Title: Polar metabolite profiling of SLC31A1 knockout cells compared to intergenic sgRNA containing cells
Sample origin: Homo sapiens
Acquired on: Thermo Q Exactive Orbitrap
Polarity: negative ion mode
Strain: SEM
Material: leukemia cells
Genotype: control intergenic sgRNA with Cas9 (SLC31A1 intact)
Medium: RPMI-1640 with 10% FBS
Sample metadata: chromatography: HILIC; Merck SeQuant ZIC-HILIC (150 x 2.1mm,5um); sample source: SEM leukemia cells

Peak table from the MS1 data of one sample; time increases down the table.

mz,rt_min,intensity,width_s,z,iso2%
152.035,2.39,1.0e6,15,1,-
383.057,2.39,2.3e5,14,-,-
350.045,2.39,2.2e5,16,-,-
399.051,2.39,2.1e5,14,-,-
198.041,2.39,1.8e5,13,-,-
193.025,2.39,1.8e5,14,-,-
159.068,2.41,2.0e5,15,-,-
151.040,2.43,5.6e5,13,-,-
149.036,2.43,4.5e5,14,-,-
199.007,2.43,2.5e5,9,-,-
122.002,2.45,7.8e5,15,-,-
148.988,2.45,6.9e5,21,-,-
160.897,2.45,2.8e5,8,-,-
123.008,2.45,2.4e5,25,-,-
287.041,2.45,1.9e5,9,-,-
135.056,2.47,2.3e6,13,1,-
118.904,2.47,1.5e6,9,-,-
116.907,2.47,1.3e6,12,-,-
121.041,2.47,6.9e5,13,-,-
172.991,2.47,5.2e5,10,-,-
120.901,2.47,4.4e5,10,-,-
162.894,2.47,3.2e5,12,-,-
136.017,2.47,2.8e5,9,-,-
237.040,2.47,2.2e5,37,-,-
180.067,2.47,2.2e5,10,-,-
113.024,2.49,6.5e5,9,-,-
222.973,2.49,3.9e5,9,-,-
172.025,2.49,3.7e5,8,-,-
148.945,2.49,3.6e5,23,-,-
137.024,2.49,1.9e5,29,-,-
312.996,2.51,3.1e5,18,-,-
171.012,2.51,2.4e5,10,-,-
149.004,2.51,2.0e5,13,-,-
178.984,2.53,1.2e6,32,-,-
317.052,2.53,6.8e5,15,-,-
242.067,2.53,3.1e5,18,-,-
369.047,2.53,3.0e5,14,-,-
254.067,2.53,2.2e5,25,-,-
91.022,2.55,5.1e5,8,-,-
210.004,2.55,2.1e5,13,-,-
149.000,2.57,9.2e5,84,-,-
329.052,2.57,7.2e5,15,-,-
125.024,2.57,2.0e5,18,-,-
178.926,2.59,5.6e5,13,-,-
124.040,2.59,3.9e5,13,-,-
179.005,2.59,3.4e5,36,-,-
148.988,2.61,7.1e5,22,-,-
178.976,2.61,2.1e5,12,-,-
450.972,2.61,1.7e5,43,-,-
121.998,2.61,1.7e5,22,-,-
549.969,2.63,2.8e5,23,-,-
143.071,2.63,1.8e5,47,-,-
227.020,2.65,2.0e6,12,-,-
165.988,2.65,2.9e5,10,-,-
398.970,2.65,2.5e5,16,-,-
192.030,2.65,2.2e5,23,-,-
179.016,2.65,2.1e5,16,-,-
83.014,2.66,2.1e6,8,1,-
181.991,2.66,9.7e5,89,-,-
196.062,2.66,4.8e5,18,-,-
222.993,2.66,4.1e5,27,-,-
248.973,2.66,3.2e5,68,-,-
353.052,2.66,3.1e5,16,-,-
150.998,2.66,2.9e5,33,-,-
147.986,2.66,2.7e5,69,-,-
139.007,2.66,2.2e5,18,-,-
85.029,2.66,2.2e5,37,-,-
468.953,2.68,2.1e6,62,-,-
129.019,2.68,1.0e6,16,-,-
148.023,2.68,9.2e5,105,-,-
179.056,2.68,6.4e5,8,-,-
225.981,2.68,3.8e5,73,-,-
222.041,2.68,3.5e5,18,-,-
222.014,2.68,2.5e5,12,-,-
184.025,2.68,2.0e5,12,-,-
192.067,2.68,1.8e5,14,-,-
154.998,2.70,1.5e6,9,-,-
197.009,2.70,8.8e5,16,-,-
224.986,2.70,6.9e5,74,-,-
364.061,2.70,3.8e5,25,-,-
179.976,2.72,4.3e5,85,-,-
80.965,2.72,4.2e5,38,-,-
435.033,2.72,2.3e5,28,-,-
500.920,2.72,2.2e5,61,-,-
133.051,2.72,1.9e5,8,-,-
508.012,2.74,3.0e5,15,-,-
178.967,2.74,2.5e5,12,-,-
126.012,2.76,1.7e6,14,1,-
215.020,2.76,9.3e5,10,-,-
240.051,2.76,7.4e5,32,1,-
178.929,2.76,6.2e5,29,-,-
179.003,2.76,5.7e5,89,-,-
446.997,2.76,4.7e5,61,-,-
549.950,2.76,4.2e5,24,-,-
185.045,2.76,3.9e5,10,-,-
284.023,2.76,3.2e5,13,-,-
139.994,2.76,2.7e5,46,-,-
446.720,2.76,1.9e5,29,-,-
261.937,2.78,1.8e6,13,-,-
186.041,2.78,1.7e6,13,1,-
178.999,2.78,1.2e6,48,-,-
148.999,2.78,7.6e5,79,-,-
213.041,2.78,5.6e5,12,-,-
151.001,2.78,3.3e5,45,-,-
470.948,2.78,3.2e5,27,-,-
323.908,2.78,2.3e5,14,-,-
114.056,2.78,2.1e5,18,-,-
222.892,2.78,2.0e5,46,-,-
447.012,2.78,1.9e5,22,-,-
178.976,2.78,1.9e5,10,-,-
450.962,2.78,1.8e5,17,-,-
124.994,2.80,1.3e6,33,-,-
123.008,2.80,3.8e5,15,-,-
132.012,2.80,3.0e5,7,-,-
155.035,2.80,3.0e5,23,-,-
164.996,2.80,2.6e5,68,-,-
121.998,2.80,1.9e5,20,-,-
122.002,2.82,1.2e6,28,-,-
128.009,2.82,5.1e5,14,-,-
222.973,2.82,4.3e5,26,-,-
524.948,2.82,3.0e5,38,-,-
179.992,2.84,1.4e6,100,-,-
121.041,2.84,1.3e6,15,-,-
322.907,2.84,8.3e5,74,-,-
105.019,2.84,6.2e5,12,-,-
102.002,2.84,3.8e5,9,-,-
271.046,2.84,3.0e5,71,-,-
101.061,2.84,2.9e5,18,-,-
207.030,2.84,2.8e5,16,-,-
201.041,2.84,2.6e5,31,-,-
135.986,2.86,2.5e6,54,-,-
223.980,2.86,5.8e5,76,-,-
426.937,2.86,3.9e5,17,-,-
714.928,2.86,3.8e5,44,-,-
195.030,2.86,2.9e5,20,-,-
194.004,2.86,2.1e5,37,-,-
185.112,2.86,1.8e5,47,-,-
120.009,2.88,1.7e6,99,-,-
141.019,2.88,4.6e5,28,-,-
124.003,2.88,3.2e5,46,-,-
111.745,2.88,1.8e5,69,-,-
239.020,2.90,1.0e6,12,-,-
148.988,2.90,9.1e5,29,-,-
136.040,2.90,8.0e5,14,-,-
122.995,2.90,7.9e5,82,-,-
222.970,2.90,5.8e5,62,-,-
225.004,2.90,4.4e5,13,-,-
115.040,2.90,2.4e5,23,-,-
99.009,2.90,2.1e5,11,-,-
116.928,2.90,1.9e5,8,-,-
219.041,2.90,1.9e5,10,-,-
179.989,2.91,1.2e6,90,-,-
130.017,2.91,4.5e5,92,-,-
742.955,2.91,3.3e5,20,-,-
78.011,2.91,2.8e5,14,-,-
165.988,2.91,2.3e5,13,-,-
224.020,2.91,2.2e5,20,-,-
94.006,2.91,2.2e5,21,-,-
89.027,2.91,1.9e5,63,-,-
241.035,2.93,1.9e6,13,1,-
147.056,2.93,8.9e5,15,-,-
180.996,2.93,8.1e5,93,-,-
245.066,2.93,4.4e5,15,-,-
235.170,2.93,1.8e5,30,-,-
407.002,2.95,7.5e5,18,-,-
327.036,2.95,4.3e5,16,-,-
194.987,2.95,3.6e5,78,-,-
170.991,2.95,2.6e5,40,-,-
240.015,2.95,1.9e5,11,-,-
289.057,2.95,1.8e5,53,-,-
187.025,2.95,1.7e5,9,-,-
197.045,2.95,1.7e5,17,-,-
123.056,2.97,2.1e6,10,1,-
133.017,2.97,4.9e5,83,-,-
348.978,2.97,2.0e5,18,-,-
93.034,2.97,1.9e5,18,-,-
211.025,2.99,5.9e5,11,-,-
190.054,2.99,4.3e5,14,-,-
122.025,2.99,4.1e5,62,-,-
166.014,2.99,1.8e5,46,-,-
490.881,3.01,1.8e6,64,-,-
165.019,3.01,1.7e6,16,1,-
194.046,3.01,1.2e6,13,1,-
229.035,3.01,6.3e5,13,-,-
389.009,3.01,5.4e5,10,-,-
222.993,3.01,3.9e5,17,-,-
185.009,3.01,2.5e5,8,-,-
165.988,3.01,2.1e5,7,-,-
418.035,3.01,1.7e5,8,-,-
270.062,3.03,1.2e6,13,1,-
453.024,3.03,7.5e5,11,1,-
162.993,3.03,6.4e5,102,-,-
261.061,3.03,5.9e5,14,-,-
469.956,3.03,4.4e5,51,-,-
226.072,3.03,4.0e5,13,-,-
448.979,3.03,3.9e5,9,-,-
297.025,3.03,2.8e5,15,-,-
96.977,3.03,2.3e5,12,-,-
301.057,3.03,2.0e5,22,-,-
399.969,3.03,1.7e5,14,-,-
121.029,3.05,2.2e6,13,1,-
178.929,3.05,6.2e5,28,-,-
154.051,3.05,6.1e5,9,-,-
157.014,3.05,4.0e5,9,-,-
150.056,3.05,3.1e5,13,-,-
484.927,3.05,2.7e5,36,-,-
291.073,3.05,1.8e5,10,-,-
110.025,3.07,4.7e5,13,-,-
151.993,3.07,4.7e5,55,-,-
194.007,3.07,3.4e5,39,-,-
111.009,3.07,3.3e5,17,-,-
434.070,3.07,3.1e5,61,-,-
213.004,3.07,2.3e5,13,-,-
168.030,3.07,1.8e5,9,-,-
182.046,3.09,1.2e6,15,-,-
154.998,3.09,9.8e5,8,-,-
199.025,3.09,9.3e5,14,-,-
133.994,3.09,7.1e5,100,-,-
359.001,3.09,6.7e5,14,-,-
225.040,3.09,3.7e5,22,-,-
582.991,3.09,3.6e5,17,-,-
210.077,3.09,2.2e5,16,-,-
347.062,3.09,1.9e5,9,-,-
123.902,3.09,1.7e5,14,-,-
238.036,3.09,1.7e5,16,-,-
189.041,3.11,7.1e5,14,-,-
179.057,3.11,5.8e5,9,-,-
313.056,3.11,4.8e5,40,-,-
123.009,3.11,3.5e5,28,-,-
415.006,3.11,2.7e5,14,-,-
254.067,3.11,2.6e5,16,-,-
253.035,3.11,2.5e5,25,-,-
223.072,3.11,1.7e5,12,-,-
122.002,3.12,9.9e5,7,-,-
82.030,3.12,4.9e5,13,-,-
192.030,3.12,3.4e5,14,-,-
126.020,3.12,2.9e5,14,-,-
322.050,3.12,2.9e5,17,-,-
98.025,3.14,2.1e5,24,-,-
353.049,3.16,7.8e5,13,1,-
139.051,3.16,5.6e5,13,-,-
139.040,3.16,5.0e5,16,-,-
127.040,3.16,3.1e5,12,-,-
265.046,3.16,2.9e5,10,-,-
311.914,3.16,2.2e5,14,-,-
447.012,3.16,1.8e5,18,-,-
198.041,3.18,1.2e6,15,-,-
149.991,3.18,4.5e5,38,-,-
151.001,3.18,2.6e5,6,-,-
359.062,3.18,2.4e5,13,-,-
426.954,3.18,1.9e5,18,-,-
186.114,3.20,1.2e6,16,1,-
259.046,3.20,1.2e6,15,1,-
179.054,3.20,5.5e5,7,-,-
178.051,3.20,4.1e5,22,-,-
123.020,3.20,4.0e5,10,-,-
148.944,3.20,3.2e5,7,-,-
170.001,3.20,2.5e5,31,-,-
285.025,3.20,2.0e5,16,-,-
341.052,3.20,1.8e5,16,-,-
275.013,3.20,1.7e5,18,-,-
149.002,3.22,6.1e5,54,-,-
149.004,3.22,2.9e5,24,-,-
226.036,3.24,7.0e5,14,-,-
350.045,3.24,3.5e5,13,-,-
179.006,3.24,3.4e5,55,-,-
165.988,3.24,2.7e5,12,-,-
522.853,3.24,2.2e5,30,-,-
469.055,3.24,1.9e5,20,-,-
166.993,3.24,1.8e5,22,-,-
131.035,3.24,1.8e5,24,-,-
287.041,3.26,9.4e5,14,-,-
202.036,3.26,4.2e5,12,-,-
111.056,3.26,2.9e5,8,-,-
95.025,3.26,2.1e5,14,-,-
96.977,3.26,2.0e5,13,-,-
154.963,3.28,2.4e6,9,-,-
196.062,3.28,5.2e5,10,-,-
124.040,3.28,5.1e5,14,-,-
492.876,3.28,4.3e5,49,-,-
151.051,3.30,5.2e5,33,-,-
137.024,3.30,5.0e5,17,-,-
297.062,3.30,2.2e5,15,-,-
178.984,3.32,1.4e6,62,-,-
178.929,3.32,6.4e5,46,-,-
273.061,3.32,3.5e5,20,-,-
199.982,3.32,2.3e5,55,-,-
283.046,3.32,2.3e5,59,-,-
222.894,3.32,2.0e5,46,-,-
317.052,3.32,2.0e5,18,-,-
446.930,3.32,1.9e5,14,-,-
171.030,3.34,6.1e5,15,-,-
213.041,3.34,3.8e5,32,-,-
646.987,3.34,3.3e5,10,-,-
345.047,3.34,2.3e5,17,-,-
122.002,3.36,1.1e6,48,-,-
148.988,3.36,7.6e5,52,-,-
413.030,3.36,4.2e5,10,-,-
142.051,3.36,1.9e5,16,-,-
379.007,3.37,7.9e5,28,-,-
89.024,3.37,6.0e5,11,-,-
166.999,3.37,4.5e5,16,-,-
149.042,3.37,4.2e5,59,-,-
161.009,3.37,3.4e5,13,-,-
196.007,3.37,2.8e5,24,-,-
196.025,3.37,2.4e5,20,-,-
183.030,3.39,8.7e5,15,-,-
392.986,3.39,8.0e5,23,-,-
135.030,3.39,6.9e5,104,-,-
918.831,3.39,5.8e5,16,1,45
480.891,3.39,5.4e5,17,-,-
117.019,3.39,5.2e5,13,-,-
491.883,3.39,3.9e5,55,-,-
83.014,3.39,3.8e5,17,-,-
204.981,3.39,2.2e5,14,-,-
99.045,3.39,2.1e5,15,-,-
96.977,3.39,2.0e5,6,-,-
99.009,3.41,2.7e5,15,-,-
71.014,3.41,2.1e5,15,-,-
215.056,3.41,2.0e5,16,-,-
178.967,3.41,1.7e5,20,-,-
127.004,3.43,2.2e6,14,1,-
275.041,3.43,2.0e6,14,-,-
135.056,3.43,1.5e6,28,1,-
168.030,3.43,1.0e6,14,-,-
179.057,3.43,6.8e5,33,-,-
348.981,3.43,4.6e5,11,-,-
153.992,3.43,4.5e5,8,-,-
113.024,3.43,3.3e5,38,-,-
138.990,3.43,3.0e5,8,-,-
171.996,3.43,2.2e5,37,-,-
96.960,3.43,2.2e5,11,-,-
153.067,3.45,1.1e6,8,-,-
584.908,3.45,1.1e6,9,1,25
365.975,3.45,9.3e5,22,-,-
448.979,3.45,4.1e5,9,-,-
551.017,3.45,3.8e5,17,-,-
167.035,3.45,3.6e5,18,-,-
164.035,3.45,2.0e5,26,-,-
243.051,3.47,6.2e5,18,-,-
453.028,3.47,3.6e5,9,-,-
150.998,3.47,3.0e5,30,-,-
179.018,3.47,1.8e5,20,-,-
410.960,3.49,1.7e6,18,1,-
118.030,3.49,5.1e5,45,-,-
231.051,3.49,4.6e5,15,-,-
149.044,3.49,3.4e5,34,-,-
458.936,3.49,3.2e5,17,-,-
242.982,3.49,1.7e5,16,-,-
123.056,3.51,1.7e6,19,-,-
228.051,3.51,7.6e5,13,-,-
414.920,3.51,5.1e5,31,-,-
301.057,3.51,3.1e5,15,-,-
96.977,3.51,1.7e5,13,-,-
552.935,3.53,7.4e5,9,1,-
148.989,3.53,5.7e5,6,-,-
165.031,3.53,4.7e5,26,-,-
174.997,3.53,3.5e5,86,-,-
170.009,3.53,2.5e5,17,-,-
303.974,3.53,1.7e5,17,-,-
153.067,3.55,1.8e6,9,1,-
327.029,3.55,6.6e5,19,-,-
135.002,3.55,6.4e5,93,-,-
180.999,3.55,3.8e5,31,-,-
276.044,3.55,2.3e5,17,-,-
315.035,3.55,1.9e5,9,-,-
283.046,3.55,1.8e5,6,-,-
75.009,3.55,1.7e5,30,-,-
209.009,3.57,1.1e6,14,-,-
147.030,3.57,9.3e5,21,-,-
185.045,3.57,4.9e5,23,-,-
275.013,3.57,2.5e5,11,-,-
116.014,3.58,3.3e5,23,-,-
400.949,3.58,2.7e5,19,-,-
163.982,3.58,2.1e5,38,-,-
133.041,3.60,5.4e5,15,-,-
154.966,3.60,3.9e5,13,-,-
108.995,3.60,2.5e5,13,-,-
147.023,3.62,2.4e5,17,-,-
125.036,3.62,2.3e5,11,-,-
200.966,3.62,1.8e5,13,-,-
121.041,3.64,1.7e6,23,-,-
212.057,3.64,4.5e5,16,-,-
106.995,3.64,2.6e5,10,-,-
322.980,3.64,2.4e5,53,-,-
214.036,3.64,2.4e5,10,-,-
228.013,3.66,3.3e5,5,-,-
908.841,3.66,3.2e5,21,-,-
240.051,3.66,2.4e5,9,-,-
255.044,3.66,2.3e5,8,-,-
81.046,3.66,2.2e5,11,-,-
199.170,3.66,1.9e5,24,-,-
886.859,3.68,1.4e6,29,1,38
210.041,3.68,4.5e5,13,-,-
370.930,3.68,3.5e5,23,-,-
247.046,3.68,3.2e5,22,-,-
127.963,3.68,2.8e5,8,-,-
201.041,3.68,2.2e5,5,-,-
87.045,3.68,2.0e5,22,-,-
168.966,3.70,1.0e6,38,-,-
